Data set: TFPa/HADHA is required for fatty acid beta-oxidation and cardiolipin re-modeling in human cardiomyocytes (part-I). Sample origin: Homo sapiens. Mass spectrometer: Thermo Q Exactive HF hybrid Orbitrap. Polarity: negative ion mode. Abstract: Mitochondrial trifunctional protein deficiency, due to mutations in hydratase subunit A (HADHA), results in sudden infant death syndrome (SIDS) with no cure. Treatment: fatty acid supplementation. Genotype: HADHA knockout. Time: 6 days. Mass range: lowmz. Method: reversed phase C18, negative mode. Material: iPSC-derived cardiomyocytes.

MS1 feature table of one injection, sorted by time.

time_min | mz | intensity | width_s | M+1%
8.16 | 577.4149 | 2.0e5 | 5 | -
8.16 | 806.6272 | 1.5e5 | 7 | 28
8.16 | 341.1277 | 1.3e5 | 5 | -
8.17 | 692.6571 | 7.8e5 | 4 | 55
8.17 | 678.6411 | 5.4e5 | 5 | 59
8.17 | 820.6433 | 2.9e5 | 6 | 38
8.17 | 473.2827 | 2.3e5 | 14 | 19
8.17 | 465.3267 | 1.7e5 | 6 | -
8.17 | 303.2331 | 1.3e5 | 3 | -
8.17 | 891.6797 | 1.3e5 | 5 | 39
8.17 | 619.4621 | 3.4e5 | 9 | 53
8.17 | 359.1535 | 2.6e5 | 12 | -
8.17 | 212.0966 | 1.6e5 | 8 | -
8.17 | 256.0830 | 1.3e5 | 11 | -
8.17 | 150.0008 | 1.3e5 | 14 | -
8.18 | 212.1286 | 7.2e5 | 4 | -
8.18 | 805.6248 | 2.2e5 | 15 | -
8.18 | 339.2329 | 1.4e5 | 13 | -
8.19 | 464.3307 | 6.2e5 | 12 | 17
8.19 | 819.6405 | 3.8e5 | 6 | -
8.19 | 434.3388 | 2.7e5 | 6 | -
8.19 | 777.5932 | 2.4e5 | 6 | 61
8.20 | 212.0171 | 8.1e5 | 10 | 11
8.20 | 294.1795 | 1.8e5 | 3 | -
8.20 | 269.2124 | 1.3e5 | 9 | -
8.20 | 212.9269 | 1.9e5 | 4 | -
8.20 | 211.2291 | 1.7e5 | 4 | -
8.20 | 282.2521 | 1.5e5 | 21 | -
8.21 | 212.1341 | 6.4e5 | 4 | -
8.21 | 605.4470 | 2.6e5 | 6 | -
8.21 | 493.3595 | 2.2e5 | 14 | 39
8.21 | 255.0726 | 1.8e5 | 13 | -
8.21 | 212.0486 | 1.4e5 | 10 | -
8.21 | 369.1589 | 1.4e5 | 5 | -
8.24 | 297.2436 | 1.3e5 | 16 | -
8.25 | 135.8937 | 1.8e5 | 3 | -
8.25 | 119.9457 | 1.6e5 | 3 | -
8.25 | 148.0506 | 1.8e5 | 143 | -
8.26 | 114.9350 | 2.5e5 | 13 | -
8.28 | 122.0348 | 1.9e5 | 6 | -
8.28 | 171.0665 | 1.3e5 | 9 | -
8.29 | 736.4881 | 9.2e5 | 5 | 91
8.29 | 313.0785 | 2.2e5 | 3 | -
8.29 | 165.0401 | 1.7e5 | 3 | -
8.29 | 115.0752 | 1.5e5 | 8 | -
8.29 | 158.0350 | 1.3e5 | 3 | -
8.29 | 212.0151 | 5.5e5 | 3 | -
8.29 | 120.0555 | 4.6e5 | 180 | -
8.29 | 493.4995 | 3.5e5 | 4 | 36
8.29 | 239.0593 | 2.9e5 | 3 | -
8.29 | 209.0040 | 1.4e5 | 13 | -
8.29 | 294.1794 | 1.2e5 | 4 | -
8.30 | 208.3525 | 1.5e5 | 8 | -
8.30 | 211.2301 | 1.3e5 | 4 | -
8.31 | 212.0197 | 7.6e5 | 5 | -
8.31 | 212.1342 | 5.1e5 | 3 | -
8.31 | 158.9382 | 1.6e5 | 3 | -
8.31 | 212.9240 | 1.4e5 | 4 | -
8.32 | 102.9307 | 1.7e5 | 15 | -
8.33 | 146.9649 | 8.6e5 | 6 | -
8.33 | 220.0197 | 2.2e5 | 12 | -
8.34 | 212.1276 | 4.8e5 | 3 | -
8.34 | 119.9458 | 3.1e5 | 8 | -
8.34 | 270.9749 | 1.6e5 | 12 | -
8.34 | 370.2441 | 1.3e5 | 13 | -
8.34 | 116.9713 | 2.0e5 | 12 | -
8.34 | 133.0508 | 1.2e5 | 4 | -
8.35 | 112.9844 | 6.9e5 | 17 | -
8.35 | 143.9904 | 1.3e5 | 7 | -
8.36 | 116.9273 | 8.3e5 | 4 | -
8.36 | 369.2409 | 5.6e5 | 15 | -
8.36 | 118.0399 | 4.6e5 | 109 | -
8.36 | 109.0395 | 4.1e5 | 208 | -
8.36 | 395.2656 | 2.0e5 | 9 | -
8.36 | 243.9531 | 1.9e5 | 5 | -
8.36 | 276.9917 | 1.7e5 | 10 | -
8.36 | 116.9196 | 1.6e5 | 9 | -
8.36 | 141.0522 | 1.6e5 | 11 | -
8.36 | 508.3500 | 1.6e5 | 6 | -
8.37 | 212.1312 | 8.4e5 | 17 | 10
8.37 | 291.0074 | 1.4e5 | 4 | -
8.37 | 212.0969 | 2.0e5 | 4 | -
8.39 | 160.9729 | 1.9e5 | 17 | -
8.39 | 481.3311 | 1.6e5 | 10 | -
8.40 | 212.0154 | 6.3e5 | 3 | -
8.40 | 226.0903 | 1.5e5 | 5 | -
8.40 | 136.0505 | 1.2e5 | 12 | -
8.40 | 749.9971 | 2.2e5 | 5 | -
8.40 | 215.8970 | 1.5e5 | 18 | -
8.41 | 698.4725 | 1.7e5 | 5 | 85
8.41 | 795.5962 | 1.3e5 | 5 | -
8.42 | 134.8935 | 5.2e5 | 3 | -
8.42 | 141.0002 | 5.1e5 | 36 | -
8.42 | 263.9500 | 1.3e5 | 7 | -
8.43 | 212.0199 | 7.6e5 | 5 | -
8.43 | 736.4878 | 4.6e5 | 5 | 47
8.43 | 212.9274 | 1.7e5 | 15 | -
8.43 | 127.0365 | 1.3e5 | 3 | -
8.43 | 208.3495 | 1.2e5 | 6 | -
8.44 | 749.4960 | 1.6e5 | 7 | 72
8.45 | 711.4799 | 6.9e5 | 6 | 95
8.45 | 136.8905 | 3.9e5 | 3 | -
8.45 | 135.8937 | 1.7e5 | 2 | -
8.46 | 606.4490 | 1.3e5 | 3 | -
8.47 | 212.1337 | 6.7e5 | 3 | -
8.48 | 208.3528 | 1.5e5 | 8 | -
8.48 | 369.1591 | 1.4e5 | 14 | -
8.48 | 269.2125 | 1.3e5 | 17 | -
8.48 | 450.3152 | 5.2e5 | 16 | -
8.48 | 311.1689 | 3.2e5 | 19 | -
8.48 | 605.4467 | 2.3e5 | 10 | -
8.49 | 359.1536 | 2.7e5 | 9 | -
8.49 | 389.2913 | 1.3e5 | 2 | -
8.49 | 212.1000 | 1.3e5 | 13 | -
8.50 | 465.3265 | 1.4e5 | 8 | -
8.51 | 211.2304 | 1.6e5 | 4 | -
8.51 | 282.2521 | 1.4e5 | 8 | -
8.51 | 212.0523 | 1.2e5 | 4 | -
8.51 | 819.6405 | 4.4e5 | 10 | 58
8.51 | 302.0886 | 3.5e5 | 17 | -
8.51 | 805.6252 | 2.8e5 | 9 | 62
8.51 | 777.5937 | 2.6e5 | 5 | 60
8.51 | 473.2828 | 2.3e5 | 12 | -
8.51 | 339.2000 | 1.9e5 | 18 | -
8.51 | 255.0726 | 1.8e5 | 16 | -
8.51 | 620.4646 | 1.8e5 | 7 | -
8.51 | 763.5780 | 1.6e5 | 10 | -
8.51 | 892.6831 | 1.3e5 | 4 | -
8.52 | 298.1300 | 3.1e5 | 12 | -
8.52 | 345.1376 | 2.6e5 | 10 | -
8.52 | 577.4150 | 1.7e5 | 15 | -
8.52 | 339.2329 | 1.6e5 | 14 | -
8.52 | 294.1795 | 1.5e5 | 12 | -
8.52 | 297.2436 | 1.3e5 | 18 | -
8.53 | 341.1277 | 1.3e5 | 6 | -
8.54 | 211.2266 | 1.6e5 | 19 | -
8.54 | 212.9242 | 1.4e5 | 4 | -
8.54 | 383.1747 | 1.8e5 | 16 | -
8.56 | 128.0035 | 1.4e5 | 4 | -
8.57 | 212.1282 | 6.2e5 | 7 | -
8.59 | 215.8988 | 1.4e5 | 12 | -
8.59 | 212.0211 | 5.4e5 | 4 | -
8.59 | 212.0556 | 2.6e5 | 8 | -
8.59 | 208.3508 | 1.5e5 | 22 | -
8.60 | 737.4957 | 9.6e5 | 8 | 78
8.60 | 211.2300 | 1.8e5 | 4 | -
8.60 | 212.9242 | 1.8e5 | 3 | -
8.61 | 739.0006 | 1.9e5 | 4 | -
8.63 | 116.9197 | 1.6e5 | 13 | -
8.64 | 507.5148 | 9.2e5 | 4 | 50
8.64 | 212.1308 | 8.0e5 | 12 | -
8.64 | 159.9746 | 7.7e5 | 29 | 10
8.64 | 276.9916 | 2.0e5 | 12 | -
8.64 | 481.3308 | 1.8e5 | 11 | -
8.64 | 753.5489 | 1.4e5 | 2 | -
8.64 | 263.9500 | 1.4e5 | 7 | -
8.64 | 705.5542 | 1.3e5 | 3 | -
8.64 | 389.2910 | 1.3e5 | 2 | -
8.65 | 116.9273 | 8.2e5 | 4 | -
8.65 | 395.2658 | 1.5e5 | 12 | -
8.65 | 239.0593 | 1.4e5 | 4 | -
8.65 | 508.3497 | 1.3e5 | 10 | -
8.65 | 245.0677 | 1.3e5 | 6 | -
8.66 | 116.9712 | 2.3e5 | 5 | -
8.67 | 133.0396 | 1.4e5 | 14 | -
8.67 | 119.9458 | 3.4e5 | 12 | -
8.67 | 143.9904 | 1.9e5 | 8 | -
8.68 | 114.9351 | 2.8e5 | 35 | -
8.68 | 212.0932 | 2.5e5 | 5 | -
8.68 | 135.0347 | 1.7e5 | 141 | -
8.69 | 116.9713 | 2.2e5 | 7 | -
8.69 | 262.9763 | 1.8e5 | 11 | -
8.69 | 178.0614 | 1.7e5 | 20 | -
8.69 | 243.9530 | 1.5e5 | 10 | -
8.69 | 105.0446 | 1.2e5 | 7 | -
8.71 | 112.9844 | 8.7e5 | 14 | -
8.71 | 212.0652 | 8.1e5 | 15 | -
8.71 | 211.2288 | 1.9e5 | 4 | -
8.71 | 212.9253 | 1.9e5 | 4 | -
8.71 | 101.9325 | 6.3e5 | 25 | -
8.71 | 159.9780 | 2.6e5 | 17 | -
8.71 | 291.0075 | 1.5e5 | 13 | -
8.72 | 750.5041 | 1.8e5 | 5 | 97
8.72 | 822.6156 | 1.4e5 | 3 | -
8.73 | 115.9195 | 9.4e5 | 5 | -
8.73 | 795.5963 | 1.4e5 | 3 | 68
8.74 | 116.9273 | 8.1e5 | 7 | -
8.74 | 270.9749 | 1.8e5 | 13 | -
8.74 | 469.2659 | 1.2e5 | 3 | -
8.74 | 116.9333 | 1.3e5 | 4 | -
8.77 | 212.1334 | 6.8e5 | 7 | -
8.78 | 134.8934 | 8.3e5 | 2 | -
8.78 | 713.4913 | 1.4e5 | 5 | -
8.78 | 699.4800 | 1.2e5 | 6 | 99
8.79 | 212.1284 | 6.6e5 | 2 | -
8.79 | 777.5934 | 1.9e5 | 13 | -
8.79 | 763.5780 | 1.4e5 | 8 | -
8.79 | 877.6657 | 1.3e5 | 2 | 67
8.81 | 132.0192 | 4.0e5 | 184 | -
8.81 | 712.4877 | 3.9e5 | 6 | 94
